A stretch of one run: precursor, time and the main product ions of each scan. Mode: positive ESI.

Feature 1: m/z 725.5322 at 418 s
S 50-100%: 607.391 663.452
M 15-50%: 173.151 185.132 293.046 440.197 495.265 551.331 608.394 664.449 665.458
W 0-15%: 251.041 365.113 380.816 439.204 552.351 599.050 662.418 664.386 685.445 722.722 723.570

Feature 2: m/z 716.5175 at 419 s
S 50-100%: 115.108 173.151 185.131 214.154 243.175
M 15-50%: 81.026 117.088 175.132 231.193 232.199 233.174 249.203 272.195 289.239 301.220 301.715 347.280 371.241
W 0-15%: 101.090 116.111 118.093 176.133

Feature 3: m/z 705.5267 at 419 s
S 50-100%: 365.137
M 15-50%: 115.109 117.087 173.153 175.132 233.175 366.140
W 0-15%: 99.074 108.083 116.110 131.064 133.082 157.121 166.129 174.155 176.139 231.201 291.219 350.260 367.142 550.684 582.385

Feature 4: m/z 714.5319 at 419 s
S 50-100%: 173.152 214.154
M 15-50%: 115.108 117.087 174.157 175.134 185.133 186.124 231.195 243.177
W 0-15%: 81.026 233.173 272.195 289.238 301.224 301.714 365.135 424.328 487.316 503.376 561.402 712.435

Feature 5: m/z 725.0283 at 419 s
S 50-100%: 663.453 664.450 725.031
M 15-50%: 173.148 272.190 309.262 495.264 496.285 551.333 607.386 608.403 665.452
W 0-15%: 185.134 261.132 327.078 410.219 439.207 552.333 609.399 685.442 706.730 721.358

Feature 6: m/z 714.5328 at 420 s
S 50-100%: 173.152 214.153 243.176
M 15-50%: 81.027 115.107 117.088 118.090 231.188 233.172 272.197 429.282
W 0-15%: 175.130 176.064 185.129 187.135 197.123 289.240 301.214 371.236 541.491 601.424 711.567

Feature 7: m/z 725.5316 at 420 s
S 50-100%: 495.268 551.331 607.393 663.458 664.456 723.552
M 15-50%: 115.108 185.135 383.132 411.360 439.201 561.391 608.392 685.459 686.437
W 0-15%: 174.145 187.090 330.236 473.389 506.145 550.501 685.395

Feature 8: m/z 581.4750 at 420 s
S 50-100%: 581.477
W 0-15%: 101.069 155.076 166.128 199.021 207.021 222.034 265.152 324.305 327.093 342.105 359.009 393.681 395.369 423.242 444.301 540.153 558.010 561.543 578.668 579.338 579.649

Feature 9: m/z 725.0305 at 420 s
S 50-100%: 663.451
M 15-50%: 81.024 173.149 185.130 214.153 330.742 495.271 551.325 552.336 607.396 608.405 664.454 665.468 685.437 725.027
W 0-15%: 175.126 243.185 272.196 411.363 439.196 441.182 686.433

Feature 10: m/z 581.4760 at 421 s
S 50-100%: 581.476
M 15-50%: 578.657
W 0-15%: 95.084 123.076 126.094 250.189 279.233 289.044 337.111 362.141 411.329 411.386 510.300 528.790 537.818 538.060 538.407 558.016 558.212 579.348 579.509 579.669

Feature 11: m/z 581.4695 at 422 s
S 50-100%: 581.471
M 15-50%: 411.362
W 0-15%: 98.068 196.141 217.105 223.149 228.094 245.036 267.158 299.279 300.271 326.063 337.105 389.037 396.384 558.013 562.137 578.665 579.344 579.506 579.634 579.674

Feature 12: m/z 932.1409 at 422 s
S 50-100%: 930.633 932.149
W 0-15%: 115.072 157.105 165.117 221.155 223.102 257.022 272.176 331.221 363.046 381.202 409.186 418.240 476.687 500.253 517.421 619.389 661.479 823.987 929.639 930.186

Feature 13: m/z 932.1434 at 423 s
S 50-100%: 932.145
M 15-50%: 930.636
W 0-15%: 115.073 153.086 157.110 229.140 235.160 258.162 313.213 503.322 535.354 737.490 744.165 853.584 914.143 928.169 928.646 929.170 929.600 929.682 930.157 930.446

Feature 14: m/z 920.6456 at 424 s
S 50-100%: 117.087 273.188 916.622 917.111
M 15-50%: 99.076 115.073 175.131 186.124 214.133 215.145 233.175 243.162 244.165 291.220 331.243 389.254 563.381 621.416 679.459 735.486 917.642 918.129

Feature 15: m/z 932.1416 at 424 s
S 50-100%: 930.640 932.143
M 15-50%: 928.148 929.171 929.672
W 0-15%: 99.074 118.089 157.098 157.118 175.130 215.142 418.782 593.425 621.416 679.446 737.501 844.585 846.002 911.101 921.176 930.179 930.492

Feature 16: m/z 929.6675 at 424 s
S 50-100%: 192.063 197.100 215.006 223.060 271.119 283.262 360.255 368.887 395.683 440.732 505.330 564.376 583.394 795.536 800.484 868.678 895.460 921.641 926.143 926.622 927.624 928.145

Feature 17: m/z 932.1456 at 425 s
S 50-100%: 932.147
M 15-50%: 929.172 929.675 930.636
W 0-15%: 117.085 121.024 186.123 206.142 233.183 241.237 360.248 389.249 389.271 451.008 477.095 503.327 534.887 563.387 621.417 679.455 928.699 929.253

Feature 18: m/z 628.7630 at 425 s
S 50-100%: 628.761
M 15-50%: 117.089 232.113 599.315 607.034
W 0-15%: 87.041 123.042 161.080 175.132 197.105 228.820 244.165 249.051 255.158 284.280 337.098 384.706 409.262 483.788 543.361 626.337 626.517

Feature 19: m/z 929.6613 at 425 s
S 50-100%: 929.654
M 15-50%: 157.116 185.116 186.118 215.145 233.170 331.214 505.341 543.671 575.502 582.879 621.420 679.518 680.462 725.330 737.470 776.525 795.531 802.891 854.117 880.236
W 0-15%: 273.190

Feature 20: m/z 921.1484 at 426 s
S 50-100%: 175.132 233.174 244.163 273.186 302.209 679.455 737.504 917.128 917.624
M 15-50%: 99.075 101.092 117.088 157.117 159.139 186.123 215.148 331.225 793.527 795.540 853.588 911.628 918.127

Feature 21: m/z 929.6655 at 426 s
S 50-100%: 215.151 929.663
M 15-50%: 99.076 157.104 166.119 190.066 233.170 295.077 337.111 389.250 447.296 476.337 506.343 561.363 615.957 623.899 679.452 737.499 738.506 739.535 927.672 928.156

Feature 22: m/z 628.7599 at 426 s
S 50-100%: 628.756
M 15-50%: 117.085 155.083
W 0-15%: 83.027 97.097 156.096 174.071 175.127 213.123 262.130 319.173 356.662 409.276 447.298 503.329 566.017 585.107 603.072 621.465 625.462 626.543 626.655

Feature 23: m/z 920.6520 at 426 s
S 50-100%: 117.085 175.131 186.124 215.146 233.175 244.165 273.188 302.210 331.232 563.375 621.415 737.497 916.618 917.121
M 15-50%: 272.178 331.726 447.291 677.439 679.471 738.507 795.550 917.620

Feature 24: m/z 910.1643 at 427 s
S 50-100%: 117.088 175.132 233.174
M 15-50%: 99.074 108.083 115.071 137.102 157.120 166.125 176.134 204.152 215.162 262.197 291.215 291.715 292.223 300.226 309.224 349.259 483.358 581.426
W 0-15%: 200.127

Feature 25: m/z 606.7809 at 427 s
S 50-100%: 108.082 117.087 137.104
M 15-50%: 99.074 175.128 365.141 603.493
W 0-15%: 101.089 115.074 138.108 151.112 205.153 222.124 231.157 307.114 337.103 367.264 425.310 483.358 541.394 583.788 601.404

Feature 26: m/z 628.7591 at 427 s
S 50-100%: 628.762
M 15-50%: 233.175 244.164 467.816 472.273
W 0-15%: 108.083 155.071 175.129 213.780 227.190 232.127 247.156 249.067 290.161 305.872 328.684 337.106 338.107 448.324 496.330 539.274 627.120

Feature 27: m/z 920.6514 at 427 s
S 50-100%: 117.084 186.123 233.173 244.166 302.209 331.232 737.500
M 15-50%: 99.073 101.092 115.072 175.132 215.145 360.248 418.293 505.334 563.374 621.420 679.460 853.587 916.620 917.121 918.120

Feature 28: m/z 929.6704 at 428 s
S 50-100%: 186.122 679.468 929.664
M 15-50%: 159.134 175.133 206.137 244.165 303.208 331.209 337.110 360.250 369.256 389.245 447.284 505.333 563.383 677.437 737.514 795.537 796.541 796.598 853.604

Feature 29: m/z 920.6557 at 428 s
S 50-100%: 117.089 157.120 175.133 186.120 215.144 233.177 244.167 273.187 302.209 331.225 447.299 679.464 737.499 917.120
M 15-50%: 101.089 115.073 157.102 563.380 621.415 795.539 853.582 916.616

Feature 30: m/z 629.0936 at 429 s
S 50-100%: 629.093
W 0-15%: 135.099 155.074 157.118 175.132 193.770 194.105 203.094 213.781 215.140 232.113 244.163 273.191 285.131 366.137 380.246 409.259 414.236 447.296 467.319 625.042 627.341

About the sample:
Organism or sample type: Homo sapiens
Instrument: maXis
Material: skin
Clinical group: healthy
Data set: DrugMetabolism
Repository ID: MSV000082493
